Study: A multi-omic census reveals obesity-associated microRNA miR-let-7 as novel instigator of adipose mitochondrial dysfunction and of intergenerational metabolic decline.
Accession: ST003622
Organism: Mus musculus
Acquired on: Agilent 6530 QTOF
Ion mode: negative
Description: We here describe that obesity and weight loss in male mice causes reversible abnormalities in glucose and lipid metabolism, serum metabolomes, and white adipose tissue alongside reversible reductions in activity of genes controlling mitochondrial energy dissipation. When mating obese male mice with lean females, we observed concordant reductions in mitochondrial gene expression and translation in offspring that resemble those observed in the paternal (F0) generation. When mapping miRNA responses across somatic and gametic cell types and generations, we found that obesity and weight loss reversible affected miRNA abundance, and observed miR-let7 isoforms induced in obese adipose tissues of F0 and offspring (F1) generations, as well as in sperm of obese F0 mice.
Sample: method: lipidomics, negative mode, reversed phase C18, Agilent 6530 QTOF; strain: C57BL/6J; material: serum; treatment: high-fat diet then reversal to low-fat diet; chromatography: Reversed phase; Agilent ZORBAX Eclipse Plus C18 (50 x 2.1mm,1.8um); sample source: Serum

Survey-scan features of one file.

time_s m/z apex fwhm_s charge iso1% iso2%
255 1003.618 1.7e3 6 - - -
255 195.081 1.2e3 5 - - -
255 283.035 1.2e3 4 - - -
255 383.346 1.1e3 3 - - -
256 1047.543 2.9e3 5 1 63 -
256 101.933 1.6e3 76 - - -
256 146.971 1.1e3 7 - - -
256 1129.543 2.0e3 6 1 69 -
256 150.998 1.6e3 59 - - -
256 423.147 1.6e3 7 - - -
256 1063.507 1.4e3 6 1 64 -
257 1145.511 1.4e3 7 1 62 -
257 377.091 1.2e3 6 - - -
257 1450.844 1.1e3 6 1 91 61
257 829.565 1.6e3 6 - - -
257 613.484 1.3e3 5 - - -
257 1023.538 1.2e3 14 - - -
257 1041.522 1.2e3 6 - - -
257 1105.533 1.1e3 14 - - -
258 712.533 1.3e3 6 1 59 -
258 401.134 1.7e3 27 - - -
258 121.031 1.7e3 46 - - -
258 762.535 1.3e3 8 - - -
259 779.584 1.2e3 7 1 48 -
259 830.564 1.1e3 7 1 66 -
259 1063.687 3.2e3 6 1 62 25
259 495.364 1.7e3 6 - - -
260 253.029 1.5e3 4 - - -
260 777.574 2.2e3 7 1 64 -
260 217.120 1.8e3 5 - - -
261 847.535 2.3e3 7 1 58 27
261 337.229 2.0e3 30 - - -
261 618.495 1.6e3 8 1 40 -
261 130.944 1.6e3 41 - - -
261 876.599 1.2e3 6 1 52 -
261 269.087 1.4e3 3 - - -
262 589.457 1.4e3 6 - - -
262 703.003 1.3e3 78 - - -
262 467.306 1.2e3 15 - - -
263 423.141 1.4e3 4 - - -
263 146.970 1.3e3 10 - - -
263 449.152 1.1e3 5 - - -
263 174.002 2.7e3 44 - - -
264 224.025 2.9e3 42 - - -
264 403.121 1.3e3 19 - - -
264 867.541 1.2e3 6 - - -
264 917.538 1.3e3 7 - - -
264 378.098 1.1e3 10 - - -
265 306.027 1.9e3 4 - - -
265 736.513 1.2e3 4 1 54 60
265 423.148 1.7e3 12 - - -
265 953.539 1.2e3 7 1 62 -
265 297.084 1.2e3 17 - - -
266 113.071 2.7e3 12 - - -
266 742.535 1.4e3 12 - - -
266 269.089 1.3e3 7 - - -
267 551.030 2.7e3 27 1 18 -
267 767.536 1.4e3 7 - - -
267 816.550 1.3e3 3 - - -
267 393.296 2.1e3 4 - - -
267 773.533 1.2e3 5 - - -
268 337.226 1.6e3 2 - - -
268 766.537 1.5e3 12 - - -
268 816.561 1.3e3 5 1 52 -
268 447.207 1.1e3 5 - - -
268 796.556 1.1e3 6 - - -
268 822.591 2.2e3 7 1 62 28
268 874.578 1.6e3 5 1 57 -
268 791.543 1.4e3 8 - - -
268 358.996 1.3e3 24 - - -
269 627.017 2.6e3 78 - - -
269 633.033 1.6e3 25 - - -
269 202.032 1.1e3 9 - - -
269 795.558 2.1e3 3 - - -
270 158.937 1.4e3 9 - - -
270 219.007 1.1e3 9 - - -
271 914.588 1.5e3 5 - - -
271 233.029 1.4e3 18 - - -
271 283.031 1.5e3 4 - - -
271 773.547 1.3e3 3 - - -
271 203.028 1.2e3 14 - - -
271 869.552 1.2e3 6 - - -
272 870.550 2.3e3 7 - - -
272 101.002 2.1e3 26 - - -
272 335.034 1.5e3 28 - - -
272 475.214 1.5e3 7 - - -
272 455.011 1.1e3 9 - - -
272 422.136 2.5e3 39 - - -
272 291.008 2.3e3 43 - - -
272 897.553 2.2e3 10 1 65 -
272 913.582 2.0e3 6 - - -
272 373.010 1.8e3 45 - - -
272 1428.848 1.4e3 6 1 42 -
272 696.540 1.4e3 9 - - -
272 756.561 1.2e3 10 - - -
272 712.922 1.1e3 5 2 90 -
273 335.215 1.2e3 10 - - -
273 419.311 2.0e3 5 - - -
273 253.030 1.5e3 8 - - -
273 417.033 1.1e3 2 - - -
